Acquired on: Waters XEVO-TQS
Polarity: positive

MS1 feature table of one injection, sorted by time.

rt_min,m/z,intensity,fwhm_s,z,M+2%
4.18,163.481,1.8e6,7,-,-
4.19,256.545,3.6e6,23,-,-
4.19,120.598,3.0e6,19,-,-
4.19,119.574,2.2e6,7,-,-
4.19,182.363,1.9e6,10,-,-
4.21,226.526,2.7e6,5,-,-
4.21,192.155,2.4e6,30,-,-
4.21,159.833,2.3e6,8,-,-
4.21,189.467,2.1e6,15,-,-
4.21,110.997,1.9e6,9,-,-
4.21,256.993,1.7e6,7,-,-
4.23,219.230,3.6e6,77,-,-
4.23,191.707,3.3e6,61,-,-
4.23,181.851,2.9e6,29,-,-
4.23,132.503,2.5e6,36,-,-
4.23,161.369,2.4e6,20,-,-
4.23,179.098,1.7e6,7,-,-
4.23,183.835,1.7e6,11,-,-
4.24,122.198,2.9e6,41,-,-
4.24,202.908,2.7e6,40,-,-
4.24,181.979,2.5e6,47,-,-
4.24,127.702,2.5e6,11,-,-
4.24,134.615,2.3e6,21,-,-
4.24,177.626,2.2e6,14,-,-
4.26,132.439,3.2e6,8,-,-
4.26,226.590,2.6e6,19,-,-
4.26,190.171,2.5e6,19,-,-
4.26,88.979,2.2e6,14,-,-
4.26,176.218,1.8e6,11,-,-
4.26,182.299,1.8e6,9,-,-
4.26,134.423,1.8e6,9,-,-
4.26,227.358,1.7e6,6,-,-
4.26,207.069,1.7e6,10,-,-
4.28,161.881,2.9e6,21,-,-
4.28,178.074,2.8e6,15,-,-
4.28,163.929,2.5e6,7,-,-
4.28,129.750,2.5e6,35,-,-
4.28,182.107,2.5e6,49,-,-
4.28,202.780,2.2e6,10,-,-
4.28,178.906,2.0e6,6,-,-
4.29,137.495,2.7e6,8,-,-
4.29,164.249,2.6e6,5,-,-
4.29,256.481,2.3e6,11,-,-
4.29,167.001,2.3e6,7,-,-
4.29,184.155,2.2e6,16,-,-
4.29,256.929,1.7e6,8,-,-
4.29,88.723,1.7e6,8,-,-
4.31,135.127,3.4e6,13,-,-
4.31,202.588,3.1e6,16,-,-
4.31,142.807,2.7e6,14,-,-
4.31,445.872,2.7e6,7,-,-
4.31,182.235,2.4e6,24,-,-
4.31,256.737,2.3e6,10,-,-
4.31,190.107,2.2e6,18,-,-
4.31,176.282,1.8e6,6,-,-
4.33,446.000,3.4e6,8,-,-
4.33,445.936,3.3e6,8,-,-
4.33,445.744,2.9e6,7,-,-
4.33,202.844,2.9e6,26,-,-
4.33,445.552,2.8e6,7,-,-
4.33,217.181,2.7e6,23,-,-
4.33,133.207,2.7e6,16,-,-
4.34,446.064,3.7e6,10,-,-
4.34,446.256,3.4e6,7,-,-
4.34,446.128,3.2e6,7,-,-
4.34,184.027,2.6e6,8,-,-
4.34,202.716,2.4e6,9,-,-
4.36,445.808,3.6e6,8,-,-
4.36,446.192,3.3e6,6,-,-
4.36,559.865,3.1e6,4,-,-
4.36,142.871,2.7e6,71,-,-
4.36,206.877,2.6e6,7,-,-
4.36,202.524,1.9e6,14,-,-
4.38,149.848,3.3e6,37,-,-
4.38,121.046,2.8e6,18,-,-
4.38,202.652,2.6e6,16,-,-
4.38,166.873,2.2e6,21,-,-
4.38,195.036,2.1e6,9,-,-
4.39,164.377,2.7e6,8,-,-
4.39,134.999,2.6e6,13,-,-
4.39,559.801,2.4e6,5,-,-
4.39,149.464,2.3e6,35,-,-
4.41,99.220,3.1e6,99,-,-
4.41,149.528,2.8e6,10,-,-
4.41,120.598,2.2e6,15,-,-
4.43,98.388,3.5e6,119,-,-
4.43,521.078,3.3e6,6,-,-
4.43,521.014,3.3e6,7,-,-
4.43,178.970,2.3e6,19,-,-
4.43,216.477,2.3e6,15,-,-
4.43,125.014,2.2e6,10,-,-
4.43,172.506,2.0e6,8,-,-
4.43,163.481,1.9e6,8,-,-
4.43,130.070,1.7e6,19,-,-
4.44,524.790,3.1e6,6,-,-
4.44,521.270,3.0e6,7,-,-
4.44,207.005,2.9e6,9,-,-
4.44,203.164,2.8e6,6,-,-
4.44,203.036,2.7e6,14,-,-
4.44,203.100,2.7e6,18,-,-
4.46,520.886,3.5e6,6,-,-
4.46,520.950,3.4e6,5,-,-
4.46,175.514,2.9e6,13,-,-
4.46,163.545,2.2e6,12,-,-
4.46,189.659,2.0e6,6,-,-
4.48,163.673,3.3e6,6,-,-
4.48,139.799,3.3e6,14,-,-
4.48,150.232,3.2e6,70,-,-
4.48,120.214,2.8e6,61,-,-
4.48,163.801,2.8e6,17,-,-
4.48,130.134,2.5e6,8,-,-
4.48,177.754,2.2e6,12,-,-
4.48,177.818,2.2e6,16,-,-
4.48,180.442,2.2e6,33,-,-
4.49,217.117,2.5e6,25,-,-
4.49,175.450,2.2e6,21,-,-
4.49,111.125,2.2e6,10,-,-
4.49,129.686,1.9e6,9,-,-
4.51,130.262,2.5e6,10,-,-
4.51,178.842,2.0e6,17,-,-
4.53,217.053,3.5e6,76,-,-
4.53,174.042,3.4e6,114,-,-
4.53,256.673,3.0e6,38,-,-
4.53,143.063,2.9e6,32,-,-
4.53,135.063,2.8e6,16,-,-
4.53,179.034,2.7e6,18,-,-
4.53,128.214,2.7e6,8,-,-
4.53,183.963,2.6e6,16,-,-
4.53,256.609,2.5e6,14,-,-
4.53,164.121,2.4e6,35,-,-
4.54,178.074,2.3e6,11,-,-
4.54,256.417,2.2e6,13,-,-
4.54,143.191,1.9e6,13,-,-
4.56,121.174,3.3e6,54,-,-
4.56,191.579,3.2e6,30,-,-
4.56,164.057,2.6e6,23,-,-
4.56,192.219,2.5e6,11,-,-
4.56,129.878,2.2e6,11,-,-
4.56,161.433,2.1e6,7,-,-
4.56,147.864,2.0e6,11,-,-
4.56,122.262,1.9e6,10,-,-
4.56,256.993,1.9e6,5,-,-
4.56,183.899,1.8e6,12,-,-
4.58,119.574,3.1e6,24,-,-
4.58,181.082,3.0e6,38,-,-
4.58,191.771,2.7e6,105,-,-
4.58,216.605,2.7e6,31,-,-
4.58,216.541,2.3e6,6,-,-
4.58,184.155,2.2e6,4,-,-
4.58,207.133,2.1e6,17,-,-
4.58,191.451,2.0e6,4,-,-
4.58,139.927,2.0e6,13,-,-
4.60,174.298,3.5e6,26,-,-
4.60,127.766,3.4e6,7,-,-
4.60,202.716,2.5e6,12,-,-
4.60,206.941,2.2e6,9,-,-
4.60,134.487,2.1e6,14,-,-
4.60,166.809,1.8e6,11,-,-
4.60,88.723,1.7e6,13,-,-
4.60,189.467,1.7e6,8,-,-
4.61,137.879,2.3e6,21,-,-
4.63,117.141,3.3e6,43,-,-
4.63,110.805,2.8e6,16,-,-
4.63,138.647,2.8e6,90,-,-
4.63,138.071,2.4e6,11,-,-
4.63,206.749,2.2e6,15,-,-
4.63,194.908,2.0e6,13,-,-
4.63,116.437,2.0e6,18,-,-
4.65,129.750,2.7e6,21,-,-
4.65,142.999,2.6e6,40,-,-
4.65,137.687,2.4e6,8,-,-
4.65,207.069,2.4e6,13,-,-
4.65,137.559,2.3e6,22,-,-
4.65,121.622,2.1e6,14,-,-
4.65,142.743,2.0e6,12,-,-
4.65,130.070,2.0e6,7,-,-
4.65,110.677,1.9e6,14,-,-
4.65,164.313,1.7e6,10,-,-
4.66,147.352,3.4e6,8,-,-
4.66,127.894,3.1e6,27,-,-
4.66,121.046,2.8e6,32,-,-
4.66,137.815,2.7e6,15,-,-
4.66,132.503,2.6e6,6,-,-
4.66,124.758,2.3e6,13,-,-
4.66,163.417,2.1e6,12,-,-
4.68,490.355,3.4e6,5,-,-
4.68,116.693,3.2e6,8,-,-
4.68,489.587,3.1e6,6,-,-
4.68,120.662,2.9e6,40,-,-
4.68,203.100,2.8e6,6,-,-
4.68,490.419,2.6e6,6,-,-
4.68,130.198,2.2e6,10,-,-
4.68,130.134,2.1e6,8,-,-
4.70,603.964,3.6e6,6,-,-
4.70,604.092,3.6e6,6,-,-
4.70,604.284,3.1e6,4,-,-
4.70,110.997,2.7e6,12,-,-
4.70,121.814,2.7e6,15,-,-
4.70,256.545,2.3e6,9,-,-
4.71,120.278,1.8e6,11,-,-
4.73,174.234,3.2e6,72,-,-
4.73,565.433,3.2e6,5,-,-
4.73,183.771,3.0e6,6,-,-
4.73,256.481,2.6e6,20,-,-
4.73,139.415,2.0e6,19,-,-
4.73,142.551,1.9e6,15,-,-
4.73,219.294,1.9e6,10,-,-
4.75,565.305,3.7e6,5,-,-
4.75,142.487,3.0e6,9,-,-
4.75,111.061,2.4e6,14,-,-
4.75,121.622,2.2e6,8,-,-
4.75,135.063,2.1e6,18,-,-
4.75,140.055,2.1e6,15,-,-
4.75,143.127,2.0e6,7,-,-
4.75,217.245,2.0e6,17,-,-
4.76,134.807,3.2e6,9,-,-
4.76,130.262,3.0e6,21,-,-
4.76,569.082,2.9e6,4,-,-
4.76,192.155,2.7e6,50,-,-
4.76,110.933,2.6e6,16,-,-
4.76,163.673,2.6e6,19,-,-
4.76,147.928,2.4e6,9,-,-
4.76,565.497,2.3e6,5,-,-
4.76,226.526,2.2e6,23,-,-
4.76,161.881,2.1e6,9,-,-
4.76,156.761,1.7e6,9,-,-
4.78,189.787,3.8e6,51,-,-
4.78,137.751,2.9e6,16,-,-
4.80,177.882,3.3e6,13,-,-
4.80,175.386,3.0e6,53,-,-
4.80,176.346,2.8e6,8,-,-
4.80,119.446,2.7e6,8,-,-
4.80,129.814,2.6e6,28,-,-
4.80,130.006,2.5e6,13,-,-
4.80,124.822,2.4e6,17,-,-
4.80,288.675,1.8e6,9,-,-
4.81,166.745,3.0e6,11,-,-
4.81,138.071,2.9e6,13,-,-
4.81,256.609,2.2e6,11,-,-
4.81,194.908,2.2e6,14,-,-
4.81,191.387,2.1e6,11,-,-
4.81,195.164,2.0e6,7,-,-
4.81,202.972,1.9e6,11,-,-
4.83,175.642,3.3e6,43,-,-
4.83,180.570,3.3e6,84,-,-
4.83,132.119,2.9e6,7,-,-
4.83,150.296,2.8e6,16,-,-
4.83,189.403,2.4e6,30,-,-
4.83,256.929,2.3e6,18,-,-
4.83,122.262,2.2e6,8,-,-
4.83,172.570,2.1e6,12,-,-
4.85,127.638,3.5e6,21,-,-
4.85,139.223,2.7e6,7,-,-
4.85,278.370,2.6e6,12,-,-
4.85,256.737,2.4e6,11,-,-
4.85,194.972,2.2e6,16,-,-
4.85,121.238,2.1e6,10,-,-
4.85,194.524,1.8e6,9,-,-
4.86,132.759,2.9e6,15,-,-
4.86,129.686,2.6e6,14,-,-
4.86,189.467,2.4e6,8,-,-
4.86,227.230,2.0e6,10,-,-
4.86,194.652,2.0e6,11,-,-
4.86,175.450,1.9e6,7,-,-
4.88,207.005,2.6e6,35,-,-
4.88,239.711,2.3e6,12,-,-
4.88,162.265,1.8e6,8,-,-
4.90,148.312,3.8e6,8,-,-
4.90,149.336,2.7e6,38,-,-
4.90,190.171,2.6e6,31,-,-
4.90,124.950,2.5e6,12,-,-
4.90,120.598,2.5e6,17,-,-
4.90,177.946,2.3e6,7,-,-
4.90,202.716,2.1e6,10,-,-
4.90,178.010,2.0e6,5,-,-
4.90,179.098,2.0e6,8,-,-
4.90,219.358,1.7e6,6,-,-
4.91,121.942,3.5e6,43,-,-
4.91,122.006,3.3e6,55,-,-
4.91,218.333,3.3e6,9,-,-
4.91,175.578,2.7e6,41,-,-
4.91,134.935,2.7e6,43,-,-
4.91,137.943,2.6e6,15,-,-
4.91,256.993,2.6e6,14,-,-
4.91,111.125,2.1e6,8,-,-
4.93,133.015,3.1e6,17,-,-
4.93,121.750,3.0e6,35,-,-
4.93,256.353,2.9e6,7,-,-
4.93,189.531,2.7e6,52,-,-
4.93,122.134,2.6e6,10,-,-
4.93,88.787,2.5e6,7,-,-
4.93,130.070,2.4e6,12,-,-
4.93,139.671,1.9e6,10,-,-
4.95,191.579,2.8e6,25,-,-
4.95,206.685,2.3e6,6,-,-
4.95,239.967,2.0e6,5,-,-
4.95,134.999,1.8e6,8,-,-
4.96,119.510,3.2e6,55,-,-
4.96,142.551,2.1e6,6,-,-
4.96,120.406,2.0e6,15,-,-
4.96,207.069,1.7e6,6,-,-
4.98,647.872,3.7e6,5,-,-
4.98,647.744,3.6e6,4,-,-
4.98,647.680,3.0e6,5,-,-
4.98,647.616,2.9e6,4,-,-
4.98,120.534,2.7e6,36,-,-
5.00,163.993,3.2e6,13,-,-
5.00,648.320,3.1e6,4,-,-
5.00,116.629,2.9e6,5,-,-
5.00,189.659,2.8e6,69,-,-
5.00,202.908,2.5e6,6,-,-
5.00,174.298,2.3e6,11,-,-
5.00,130.006,2.2e6,8,-,-
5.00,134.487,1.8e6,9,-,-
5.01,534.455,3.8e6,5,-,-
5.01,534.391,3.8e6,5,-,-
5.01,216.797,3.7e6,72,-,-
5.01,608.957,3.6e6,5,-,-
5.01,609.405,3.1e6,5,-,-
5.01,216.861,2.9e6,66,-,-
5.01,138.135,2.5e6,24,-,-
5.01,176.154,2.2e6,14,-,-
5.01,117.141,2.1e6,10,-,-
5.01,147.736,1.7e6,11,-,-
5.03,227.294,3.8e6,30,-,-
5.03,609.213,3.7e6,4,-,-
5.03,191.963,3.5e6,102,-,-
5.03,609.277,2.9e6,7,-,-
5.03,226.590,2.7e6,30,-,-
5.03,163.481,2.4e6,12,-,-
5.03,239.903,2.0e6,6,-,-
5.03,142.871,2.0e6,7,-,-
5.03,176.346,1.9e6,6,-,-
5.05,173.530,3.7e6,59,-,-
5.05,128.022,3.1e6,19,-,-
5.05,98.388,3.0e6,22,-,-
5.05,216.541,2.6e6,27,-,-
5.05,239.839,2.5e6,14,-,-
5.05,190.171,2.4e6,7,-,-
5.05,217.181,2.3e6,23,-,-
5.05,88.915,1.8e6,5,-,-
5.06,138.903,3.8e6,150,-,-
5.06,119.574,3.6e6,69,-,-
5.06,142.935,2.7e6,23,-,-
5.06,206.877,2.7e6,19,-,-
5.06,142.807,2.1e6,11,-,-
5.08,475.314,3.8e6,10,-,-
5.08,172.570,2.8e6,28,-,-
5.08,475.442,2.2e6,5,-,-
5.10,454.512,3.4e6,6,-,-
5.10,454.448,3.0e6,9,-,-
5.10,121.558,2.7e6,9,-,-
5.10,189.467,2.6e6,6,-,-
5.10,132.759,2.2e6,10,-,-
5.10,88.659,2.1e6,8,-,-
5.11,454.384,3.4e6,10,-,-
5.11,138.007,3.2e6,33,-,-
5.11,475.378,3.2e6,13,-,-
5.11,120.598,2.8e6,16,-,-
5.11,216.669,2.5e6,23,-,-
5.11,147.352,2.5e6,12,-,-
5.13,474.546,3.4e6,5,-,-
5.13,121.942,3.0e6,4,-,-
5.13,116.501,2.8e6,15,-,-
5.13,474.610,2.8e6,11,-,-
5.13,127.958,2.8e6,28,-,-
5.13,216.605,2.8e6,9,-,-
5.13,191.515,2.7e6,11,-,-
5.13,122.070,2.7e6,20,-,-
5.13,147.928,2.5e6,8,-,-
5.13,240.095,2.2e6,28,-,-
5.13,454.576,2.2e6,8,-,-
5.13,475.762,2.0e6,7,-,-
5.15,117.013,3.4e6,28,-,-
5.15,475.570,2.6e6,7,-,-
5.15,137.751,2.6e6,22,-,-
5.15,137.943,2.4e6,10,-,-
5.15,288.867,2.3e6,14,-,-
5.15,189.403,2.1e6,13,-,-
5.15,124.950,2.0e6,9,-,-
5.16,138.583,3.4e6,63,-,-
5.16,256.481,3.0e6,11,-,-
5.16,282.979,1.9e6,6,-,-
5.18,288.739,3.4e6,16,-,-
5.18,175.834,2.9e6,40,-,-
5.18,119.510,2.9e6,13,-,-
5.18,183.835,2.8e6,15,-,-
5.18,88.851,2.8e6,13,-,-
5.18,150.360,2.6e6,6,-,-
5.18,161.817,2.4e6,20,-,-
5.18,256.545,2.4e6,8,-,-
5.18,190.235,2.3e6,21,-,-
5.18,110.933,2.2e6,15,-,-
5.18,88.979,2.1e6,8,-,-
5.18,110.997,1.8e6,4,-,-
5.20,189.723,3.6e6,24,-,-
5.20,121.174,3.3e6,21,-,-
5.20,176.154,2.9e6,23,-,-
5.20,163.609,2.7e6,30,-,-
5.20,180.378,2.4e6,15,-,-
